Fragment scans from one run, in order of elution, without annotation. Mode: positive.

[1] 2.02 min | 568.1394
• 550.126,"1000"
• 177.035,"233"
• 231.046,"182"
• 551.131,"182"
• 552.122,"113"
• 306.081,"110"
• 421.079,"100"
• 243.043,"97"
• 130.052,"58"
• 140.017,"53"
• 568.141,"43"
• 235.023,"42"
• 131.043,"40"
• 178.033,"35"
• 271.023,"35"
• 422.092,"33"
• 179.032,"30"
• 288.063,"30"

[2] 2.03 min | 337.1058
• 337.107,"1000"
• 136.063,"363"
• 335.127,"245"
• 140.997,"162"
• 335.097,"157"
• 325.953,"147"
• 151.098,"142"
• 200.016,"142"
• 293.071,"142"
• 319.297,"142"
• 320.072,"142"
• 127.094,"127"
• 130.089,"127"
• 222.036,"127"
• 196.078,"123"
• 182.076,"118"
• 162.025,"113"
• 224.058,"113"

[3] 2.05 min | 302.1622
• 302.159,"1000"
• 85.028,"233"
• 197.082,"182"
• 242.239,"128"
• 183.113,"125"
• 229.985,"121"
• 195.049,"102"
• 292.184,"102"
• 143.026,"99"
• 175.964,"96"
• 132.099,"89"
• 195.012,"89"
• 196.117,"89"
• 231.060,"89"
• 232.048,"89"
• 227.092,"86"
• 270.926,"86"
• 162.116,"83"

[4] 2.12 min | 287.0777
• 112.051,"1000"
• 136.063,"893"
• 137.066,"226"
• 97.030,"172"
• 285.288,"172"
• 129.103,"138"
• 265.077,"134"
• 156.059,"130"
• 264.849,"123"
• 270.069,"119"
• 95.085,"115"
• 271.077,"115"
• 129.057,"103"
• 197.065,"88"
• 131.080,"84"
• 139.101,"84"
• 249.086,"80"
• 266.102,"80"

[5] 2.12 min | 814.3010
• 310.129,"1000"
• 814.298,"684"
• 796.285,"620"
• 472.174,"337"
• 797.289,"319"
• 311.131,"310"
• 293.115,"190"
• 166.083,"184"
• 120.083,"153"
• 178.090,"141"
• 329.167,"138"
• 634.217,"129"
• 660.498,"123"
• 426.172,"104"
• 454.181,"101"
• 690.206,"101"
• 264.094,"98"
• 219.016,"95"

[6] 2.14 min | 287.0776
• 112.051,"1000"
• 136.060,"930"
• 137.063,"338"
• 97.029,"237"
• 113.053,"139"
• 285.287,"132"
• 128.067,"115"
• 158.991,"105"
• 249.035,"105"
• 245.992,"101"
• 169.006,"98"
• 234.063,"98"
• 234.092,"98"
• 119.032,"87"
• 143.063,"87"
• 189.084,"87"
• 116.070,"84"
• 131.014,"84"

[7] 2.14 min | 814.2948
• 310.131,"1000"
• 814.293,"674"
• 292.122,"406"
• 472.189,"380"
• 796.282,"335"
• 311.131,"220"
• 797.285,"198"
• 412.162,"166"
• 166.088,"160"
• 473.191,"160"
• 265.126,"137"
• 796.175,"112"
• 295.111,"109"
• 95.097,"105"
• 264.117,"105"
• 384.113,"105"
• 690.002,"105"
• 798.147,"105"

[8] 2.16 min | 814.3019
• 310.130,"1000"
• 814.296,"589"
• 472.182,"460"
• 796.281,"261"
• 311.131,"260"
• 292.119,"235"
• 473.187,"144"
• 634.243,"136"
• 136.063,"85"
• 264.128,"83"
• 274.111,"76"
• 464.258,"72"
• 244.097,"70"
• 797.292,"70"
• 146.058,"64"
• 199.046,"64"
• 244.078,"64"
• 454.181,"64"

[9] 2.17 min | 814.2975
• 814.302,"1000"
• 310.130,"649"
• 796.287,"339"
• 472.186,"290"
• 264.125,"284"
• 292.121,"227"
• 311.131,"172"
• 293.118,"170"
• 167.091,"161"
• 166.083,"149"
• 634.221,"118"
• 244.090,"109"
• 797.288,"109"
• 310.170,"103"
• 145.031,"101"
• 743.960,"95"
• 635.247,"92"
• 572.207,"86"

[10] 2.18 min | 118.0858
• 118.087,"1000"
• 103.957,"88"
• 107.038,"82"

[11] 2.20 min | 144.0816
• 144.082,"1000"
• 84.960,"482"
• 121.032,"104"
• 129.034,"90"
• 138.037,"81"
• 127.039,"73"
• 116.064,"70"

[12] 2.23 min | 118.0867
• 118.086,"1000"
• 99.083,"77"

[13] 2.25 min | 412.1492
• 136.062,"1000"
• 412.150,"916"
• 205.100,"256"
• 206.098,"97"
• 188.074,"95"
• 410.158,"81"
• 292.806,"78"
• 146.060,"75"
• 202.080,"70"
• 386.686,"65"
• 397.108,"65"
• 232.082,"59"
• 136.036,"57"
• 402.135,"56"
• 319.038,"54"
• 373.113,"54"
• 119.040,"52"
• 182.082,"52"

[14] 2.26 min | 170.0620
• 170.060,"1000"
• 117.962,"101"
• 142.061,"82"
• 135.118,"73"

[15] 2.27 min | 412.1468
• 412.146,"1000"
• 136.063,"994"
• 188.072,"291"
• 206.100,"160"
• 189.075,"145"
• 205.102,"88"
• 147.063,"85"
• 251.098,"72"
• 328.104,"70"
• 232.083,"69"
• 250.096,"61"
• 283.040,"61"
• 356.126,"51"
• 357.055,"48"
• 410.218,"45"
• 332.034,"42"
• 403.935,"42"
• 167.120,"40"

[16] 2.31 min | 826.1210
• 622.027,"1000"
• 188.073,"288"
• 205.105,"189"
• 623.035,"96"
• 159.090,"55"
• 477.994,"53"
• 540.012,"44"
• 621.957,"44"
• 415.123,"40"
• 393.976,"39"
• 541.014,"36"
• 488.171,"34"
• 479.991,"33"
• 471.097,"31"
• 478.933,"31"
• 238.083,"29"
• 414.416,"29"
• 600.610,"29"

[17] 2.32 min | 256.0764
• 112.051,"1000"
• 148.114,"464"
• 175.125,"455"
• 84.082,"251"
• 237.122,"213"
• 175.078,"196"
• 236.102,"170"
• 187.040,"157"
• 191.026,"153"
• 216.145,"132"
• 220.093,"128"
• 113.055,"119"
• 164.111,"115"
• 209.096,"115"
• 121.063,"111"
• 168.123,"111"
• 240.160,"111"
• 176.129,"106"

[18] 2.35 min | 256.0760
• 112.051,"1000"
• 175.125,"413"
• 148.113,"273"
• 237.125,"231"
• 256.076,"198"
• 190.064,"182"
• 219.112,"141"
• 202.996,"91"
• 163.114,"88"
• 200.152,"85"
• 233.033,"83"
• 201.007,"77"
• 164.109,"74"
• 169.104,"74"
• 251.051,"74"
• 232.009,"72"
• 176.120,"69"
• 149.120,"66"

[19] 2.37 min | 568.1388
• 550.127,"1000"
• 177.032,"298"
• 243.043,"239"
• 245.060,"226"
• 231.043,"185"
• 306.078,"182"
• 178.037,"175"
• 130.048,"159"
• 136.041,"138"
• 551.135,"118"
• 421.086,"115"
• 475.086,"107"
• 211.026,"71"
• 211.070,"69"
• 552.133,"62"
• 193.074,"60"
• 149.042,"56"
• 405.757,"52"

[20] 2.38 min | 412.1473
• 412.146,"1000"
• 136.062,"915"
• 137.063,"50"
• 119.036,"47"
• 232.085,"45"
• 250.091,"28"

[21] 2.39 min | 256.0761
• 112.049,"1000"
• 175.126,"143"
• 190.062,"84"
• 226.051,"84"
• 139.112,"81"
• 131.039,"59"
• 121.038,"57"
• 121.105,"57"
• 159.109,"57"
• 237.085,"57"
• 209.091,"54"
• 233.025,"52"
• 133.051,"49"
• 152.073,"49"
• 129.101,"42"
• 156.066,"42"
• 125.988,"27"

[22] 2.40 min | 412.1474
• 136.062,"1000"
• 412.148,"778"
• 137.063,"49"
• 232.079,"45"
• 119.036,"22"
• 250.091,"20"

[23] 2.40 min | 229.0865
• 229.088,"1000"
• 187.037,"288"
• 175.038,"264"
• 204.956,"168"
• 189.058,"160"
• 142.969,"120"
• 185.162,"120"
• 84.080,"116"
• 185.877,"112"
• 219.020,"112"
• 222.029,"104"
• 91.053,"100"
• 187.076,"100"
• 145.930,"88"
• 171.963,"88"
• 209.018,"80"
• 132.050,"76"
• 127.032,"72"

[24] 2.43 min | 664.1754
• 664.175,"1000"
• 437.157,"547"
• 566.194,"435"
• 231.051,"244"
• 293.100,"215"
• 177.033,"171"
• 229.127,"111"
• 649.646,"98"
• 306.078,"96"
• 169.130,"88"
• 438.159,"88"
• 439.158,"88"
• 507.271,"86"
• 649.275,"86"
• 546.372,"83"
• 136.075,"78"
• 140.030,"75"
• 491.169,"75"

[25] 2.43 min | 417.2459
• 417.252,"1000"
• 86.096,"167"
• 175.124,"124"
• 195.965,"116"
• 289.069,"108"
• 279.131,"95"
• 162.020,"90"
• 382.736,"90"
• 110.067,"88"
• 301.109,"88"
• 406.476,"88"
• 175.144,"85"
• 415.729,"85"
• 304.814,"82"
• 399.181,"82"
• 415.212,"82"
• 144.012,"80"
• 244.140,"80"

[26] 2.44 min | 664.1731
• 664.177,"1000"
• 437.154,"709"
• 566.192,"700"
• 231.048,"242"
• 535.131,"213"
• 438.155,"187"
• 177.036,"181"
• 293.100,"174"
• 567.205,"171"
• 548.170,"158"
• 209.006,"145"
• 184.098,"142"
• 295.095,"129"
• 567.172,"126"
• 325.089,"123"
• 430.274,"123"
• 85.026,"113"
• 338.083,"113"

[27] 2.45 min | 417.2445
• 417.248,"1000"
• 86.096,"170"
• 158.093,"133"
• 211.125,"133"
• 229.095,"99"
• 101.077,"94"
• 341.172,"94"
• 259.097,"91"
• 407.703,"91"
• 358.214,"89"
• 412.129,"89"
• 187.071,"86"
• 347.080,"86"
• 415.240,"86"
• 116.072,"84"
• 84.045,"81"
• 323.080,"81"
• 173.080,"79"

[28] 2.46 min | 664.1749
• 664.170,"1000"
• 437.159,"563"
• 566.193,"543"
• 184.098,"246"
• 177.034,"218"
• 181.062,"166"
• 359.101,"127"
• 145.050,"122"
• 567.193,"122"
• 662.228,"122"
• 259.106,"119"
• 438.160,"114"
• 293.097,"107"
• 568.192,"102"
• 589.140,"97"
• 204.048,"94"
• 256.060,"92"
• 647.168,"92"

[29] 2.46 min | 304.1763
• 304.173,"1000"
• 125.059,"192"
• 245.105,"165"
• 84.079,"146"
• 302.151,"135"
• 197.085,"132"
• 277.080,"132"
• 276.057,"113"
• 152.057,"107"
• 221.008,"99"
• 227.097,"99"
• 273.154,"93"
• 302.290,"88"
• 159.058,"80"
• 244.145,"80"
• 206.997,"77"
• 159.094,"74"
• 172.028,"74"

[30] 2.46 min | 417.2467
• 417.244,"1000"
• 175.119,"187"
• 225.122,"104"
• 86.097,"102"
• 158.092,"94"
• 133.099,"92"
• 415.129,"90"
• 327.329,"80"
• 405.450,"80"
• 414.916,"80"
• 176.100,"76"
• 395.224,"76"
• 182.115,"74"
• 184.042,"74"
• 399.244,"70"
• 375.220,"68"
• 363.042,"64"
• 148.112,"61"

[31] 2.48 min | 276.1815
• 276.182,"1000"
• 85.028,"255"
• 254.157,"89"
• 217.111,"76"
• 230.144,"63"
• 184.132,"59"
• 120.076,"56"
• 228.163,"55"
• 156.014,"54"
• 221.100,"54"
• 209.128,"52"
• 88.042,"48"
• 144.105,"47"
• 251.997,"47"
• 126.061,"43"
• 261.083,"42"
• 166.089,"36"
• 143.078,"34"

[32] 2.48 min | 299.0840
• 136.063,"1000"
• 297.144,"321"
• 192.101,"190"
• 299.087,"149"
• 119.036,"89"
• 175.044,"63"
• 268.104,"59"
• 114.053,"45"
• 160.014,"44"
• 193.107,"44"
• 210.107,"44"
• 138.072,"39"
• 192.061,"38"
• 254.160,"36"
• 256.143,"36"
• 283.166,"36"
• 130.061,"35"
• 263.071,"34"

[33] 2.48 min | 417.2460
• 417.247,"1000"
• 175.119,"171"
• 271.181,"109"
• 136.062,"106"
• 291.104,"91"
• 116.068,"69"
• 399.242,"68"
• 315.134,"64"
• 363.689,"63"
• 137.043,"60"
• 96.056,"57"
• 255.166,"53"
• 369.082,"52"
• 286.182,"51"
• 406.448,"48"
• 363.155,"46"
• 400.232,"46"
• 414.997,"46"

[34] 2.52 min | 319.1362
• 319.139,"1000"
• 227.092,"538"
• 130.050,"293"
• 120.079,"161"
• 295.161,"115"
• 133.067,"107"
• 308.037,"105"
• 284.827,"94"
• 201.052,"87"
• 283.170,"82"
• 245.974,"79"
• 157.057,"77"
• 299.232,"77"
• 238.121,"74"
• 249.035,"74"
• 311.669,"71"
• 140.117,"69"
• 154.069,"69"

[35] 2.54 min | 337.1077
• 337.104,"1000"
• 188.071,"267"
• 319.128,"185"
• 221.077,"178"
• 102.057,"174"
• 136.059,"174"
• 302.107,"146"
• 319.093,"139"
• 293.095,"125"
• 175.085,"121"
• 187.153,"110"
• 263.050,"110"
• 320.132,"107"
• 85.086,"103"
• 126.003,"103"
• 144.047,"103"
• 318.105,"100"
• 326.181,"100"

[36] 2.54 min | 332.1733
• 332.172,"1000"
• 284.102,"403"
• 213.075,"361"
• 130.049,"345"
• 149.058,"267"
• 219.069,"262"
• 275.089,"257"
• 154.940,"246"
• 145.048,"241"
• 292.081,"236"
• 173.113,"225"
• 293.090,"225"
• 155.082,"204"
• 209.004,"204"
• 261.110,"204"
• 276.086,"194"
• 318.913,"194"
• 293.123,"183"

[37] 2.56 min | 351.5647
• 84.042,"1000"
• 257.077,"824"
• 209.031,"635"
• 313.033,"541"
• 199.070,"482"
• 343.054,"482"
• 312.055,"471"
• 120.087,"447"
• 256.076,"447"
• 288.066,"435"
• 293.184,"435"
• 343.184,"435"
• 347.187,"435"
• 331.763,"424"
• 211.077,"412"
• 271.060,"400"
• 296.164,"400"
• 338.844,"400"

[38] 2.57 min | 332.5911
• 284.104,"1000"
• 130.049,"604"
• 149.062,"457"
• 246.083,"201"
• 252.080,"193"
• 205.032,"182"
• 261.126,"182"
• 159.094,"152"
• 293.105,"150"
• 311.214,"139"
• 177.034,"134"
• 234.177,"131"
• 261.105,"128"
• 272.772,"123"
• 84.043,"118"
• 175.086,"115"
• 236.132,"115"
• 330.851,"115"

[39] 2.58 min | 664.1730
• 664.172,"1000"
• 566.194,"222"
• 437.153,"122"
• 177.034,"92"
• 293.100,"73"
• 231.043,"47"
• 535.136,"46"
• 567.201,"44"
• 568.198,"43"
• 438.159,"43"
• 261.133,"27"
• 589.146,"25"
• 184.096,"24"
• 439.152,"24"
• 548.184,"24"
• 259.112,"22"
• 130.031,"21"
• 142.085,"17"

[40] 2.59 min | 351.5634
• 84.044,"1000"
• 287.042,"778"
• 169.993,"716"
• 283.098,"716"
• 257.072,"679"
• 181.064,"605"
• 305.681,"605"
• 215.054,"568"
• 245.161,"555"
• 283.071,"555"
• 141.078,"506"
• 75.055,"469"
• 282.726,"469"
• 324.062,"469"
• 346.870,"469"
• 341.170,"444"
• 160.085,"432"
• 199.042,"432"

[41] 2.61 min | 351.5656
• 287.048,"1000"
• 257.007,"707"
• 181.055,"667"
• 257.078,"636"
• 129.103,"626"
• 211.021,"565"
• 259.083,"545"
• 84.044,"505"
• 200.037,"495"
• 209.025,"465"
• 341.139,"455"
• 98.064,"444"
• 130.051,"434"
• 323.043,"434"
• 237.991,"414"
• 320.012,"404"
• 145.064,"384"
• 292.042,"384"

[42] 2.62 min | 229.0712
• 187.042,"1000"
• 170.082,"792"
• 163.941,"695"
• 157.075,"639"
• 176.036,"542"
• 187.109,"542"
• 112.024,"500"
• 130.054,"486"
• 175.046,"444"
• 147.053,"430"
• 159.040,"417"
• 186.959,"389"
• 211.016,"361"
• 207.025,"347"
• 119.002,"333"
• 211.157,"333"
• 216.122,"305"
• 158.007,"292"

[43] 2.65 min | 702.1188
• 702.119,"1000"
• 429.023,"111"
• 573.083,"111"
• 447.035,"107"
• 604.146,"56"
• 381.076,"53"
• 664.160,"53"
• 349.066,"51"
• 243.184,"45"
• 684.121,"45"
• 261.145,"41"
• 415.060,"41"
• 417.063,"41"
• 222.058,"40"
• 494.089,"39"
• 283.096,"38"
• 686.115,"38"
• 220.991,"36"

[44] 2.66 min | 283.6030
• 130.052,"1000"
• 84.043,"511"
• 116.067,"279"
• 131.053,"240"
• 184.098,"223"
• 261.127,"193"
• 152.059,"189"
• 261.919,"189"
• 252.095,"176"
• 159.065,"142"
• 195.111,"142"
• 210.073,"137"
• 253.095,"137"
• 276.817,"137"
• 83.051,"129"
• 84.082,"129"
• 162.093,"129"
• 263.116,"129"

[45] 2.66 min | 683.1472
• 664.171,"1000"
• 566.196,"429"
• 437.147,"288"
• 665.171,"238"
• 177.033,"183"
• 447.029,"149"
• 567.202,"120"
• 535.131,"119"
• 429.030,"117"
• 666.164,"105"
• 293.100,"96"
• 667.176,"88"
• 557.104,"83"
• 459.141,"77"
• 588.180,"76"
• 413.056,"73"
• 177.070,"69"
• 491.164,"65"

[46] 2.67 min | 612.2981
• 612.299,"1000"
• 155.082,"143"
• 260.124,"134"
• 353.182,"119"
• 335.173,"73"
• 325.187,"51"
• 309.156,"47"
• 181.099,"46"
• 171.117,"39"
• 594.282,"34"
• 199.112,"32"
• 336.165,"30"
• 127.086,"25"
• 458.227,"25"
• 156.086,"25"
• 354.189,"23"
• 212.137,"23"
• 440.216,"22"

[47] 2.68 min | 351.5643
• 320.047,"1000"
• 238.055,"937"
• 181.062,"874"
• 280.061,"779"
• 301.106,"716"
• 179.010,"653"
• 257.077,"638"
• 271.056,"622"
• 349.060,"567"
• 172.952,"536"
• 262.047,"496"
• 237.002,"433"
• 239.068,"425"
• 344.866,"425"
• 205.033,"409"
• 196.048,"402"
• 184.103,"378"
• 199.038,"370"

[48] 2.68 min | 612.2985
• 612.301,"1000"
• 260.125,"260"
• 155.081,"133"
• 353.181,"132"
• 335.174,"112"
• 610.293,"51"
• 515.253,"50"
• 594.294,"46"
• 354.199,"41"
• 185.092,"39"
• 210.125,"35"
• 330.213,"35"
• 171.109,"33"
• 181.099,"32"
• 252.129,"32"
• 257.136,"29"
• 515.212,"28"
• 458.221,"27"

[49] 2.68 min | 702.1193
• 702.124,"1000"
• 257.009,"81"
• 362.039,"73"
• 429.037,"72"
• 685.118,"68"
• 699.713,"68"
• 298.144,"65"
• 684.119,"59"
• 560.151,"58"
• 206.072,"51"
• 216.122,"51"
• 316.106,"48"
• 349.062,"46"
• 674.674,"46"
• 573.059,"44"
• 475.068,"43"
• 520.719,"43"
• 215.049,"42"

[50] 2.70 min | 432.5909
• 320.047,"1000"
• 415.080,"804"
• 271.060,"771"
• 424.075,"547"
• 375.079,"432"
• 413.711,"432"
• 111.045,"331"
• 349.052,"331"
• 310.961,"311"
• 137.054,"297"
• 429.019,"277"
• 153.071,"270"
• 239.075,"263"
• 294.104,"263"
• 423.212,"263"
• 328.179,"243"
• 326.057,"236"
• 130.047,"230"

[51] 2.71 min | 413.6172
• 356.125,"1000"
• 365.130,"771"
• 347.121,"687"
• 261.125,"412"
• 208.056,"349"
• 334.125,"324"
• 177.032,"317"
• 335.080,"317"
• 228.152,"292"
• 275.091,"260"
• 356.097,"250"
• 142.049,"236"
• 323.113,"229"
• 157.107,"218"
• 184.098,"201"
• 213.125,"197"
• 84.043,"194"
• 97.031,"187"

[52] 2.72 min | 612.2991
• 612.298,"1000"
• 260.127,"146"
• 155.082,"104"
• 353.179,"73"
• 515.246,"60"
• 261.130,"56"
• 181.100,"52"
• 335.172,"51"
• 171.116,"50"
• 228.127,"47"
• 252.134,"39"
• 547.262,"28"
• 383.177,"28"
• 434.095,"28"
• 484.171,"25"
• 577.697,"25"
• 145.052,"24"
• 459.224,"24"

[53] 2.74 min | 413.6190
• 356.125,"1000"
• 365.136,"510"
• 84.043,"306"
• 347.124,"306"
• 411.091,"287"
• 211.139,"280"
• 260.075,"274"
• 376.174,"268"
• 364.204,"255"
• 208.062,"248"
• 366.953,"229"
• 284.031,"223"
• 86.037,"217"
• 288.113,"217"
• 366.146,"210"
• 116.072,"204"
• 179.033,"204"
• 231.053,"204"

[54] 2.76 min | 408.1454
• 408.147,"1000"
• 262.074,"372"
• 279.106,"360"
• 333.108,"225"
• 162.025,"217"
• 129.070,"209"
• 315.689,"202"
• 405.757,"190"
• 356.216,"159"
• 144.020,"155"
• 186.061,"155"
• 252.814,"140"
• 146.098,"136"
• 256.109,"132"
• 181.108,"124"
• 244.059,"124"
• 139.069,"120"
• 249.258,"120"

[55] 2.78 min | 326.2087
• 213.124,"1000"
• 326.209,"866"
• 136.061,"216"
• 163.062,"151"
• 164.085,"151"
• 241.090,"142"
• 86.098,"138"
• 215.079,"134"
• 306.153,"134"
• 324.154,"134"
• 102.053,"129"
• 229.084,"129"
• 264.091,"129"
• 308.945,"129"
• 223.073,"125"
• 250.156,"121"
• 175.075,"116"
• 214.128,"116"

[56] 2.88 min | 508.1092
• 136.062,"1000"
• 508.108,"855"
• 348.071,"227"
• 450.021,"151"
• 357.045,"147"
• 349.064,"140"
• 97.029,"138"
• 357.370,"138"
• 486.109,"124"
• 404.819,"122"
• 428.035,"99"
• 506.179,"92"
• 244.125,"89"
• 459.136,"89"
• 147.093,"85"
• 358.057,"85"
• 363.726,"85"
• 478.878,"85"

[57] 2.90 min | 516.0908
• 516.090,"1000"
• 136.061,"983"
• 97.027,"196"
• 137.062,"125"
• 447.039,"122"
• 502.094,"97"
• 277.060,"91"
• 257.011,"89"
• 178.079,"71"
• 465.455,"66"
• 317.082,"63"
• 475.114,"60"
• 233.027,"59"
• 497.044,"57"
• 312.051,"55"
• 427.815,"55"
• 338.093,"54"
• 343.169,"54"

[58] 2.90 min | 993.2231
• 993.224,"1000"
• 566.192,"961"
• 567.202,"583"
• 177.033,"412"
• 437.154,"406"
• 293.104,"212"
• 464.118,"190"
• 568.206,"148"
• 568.177,"146"
• 306.081,"135"
• 419.110,"129"
• 548.188,"126"
• 159.058,"124"
• 646.165,"118"
• 438.160,"113"
• 364.663,"107"
• 566.475,"107"
• 348.096,"99"

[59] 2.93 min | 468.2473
• 468.247,"1000"
• 199.106,"255"
• 155.080,"147"
• 353.181,"115"
• 335.173,"93"
• 116.071,"88"
• 325.186,"85"
• 127.089,"82"
• 337.187,"61"
• 335.138,"55"
• 465.889,"55"
• 152.064,"53"
• 171.114,"53"
• 136.059,"50"
• 164.070,"50"
• 314.164,"50"
• 212.143,"49"
• 290.849,"49"

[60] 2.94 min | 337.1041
• 337.105,"1000"
• 191.031,"224"
• 164.074,"88"
• 330.159,"79"
• 116.071,"77"
• 147.078,"75"
• 227.102,"70"
• 207.021,"68"
• 130.059,"61"
• 252.169,"59"
• 320.658,"59"
• 155.031,"57"
• 221.016,"57"
• 225.065,"57"
• 219.022,"55"
• 329.157,"55"
• 244.152,"53"
• 310.196,"53"

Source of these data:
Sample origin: Mus musculus
Instrument: maXis
Preparation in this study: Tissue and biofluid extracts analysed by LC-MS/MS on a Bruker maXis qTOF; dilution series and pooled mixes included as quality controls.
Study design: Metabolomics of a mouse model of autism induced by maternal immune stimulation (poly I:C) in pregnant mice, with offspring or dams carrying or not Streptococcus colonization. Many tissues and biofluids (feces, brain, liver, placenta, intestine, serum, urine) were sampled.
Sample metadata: material: liver
Title: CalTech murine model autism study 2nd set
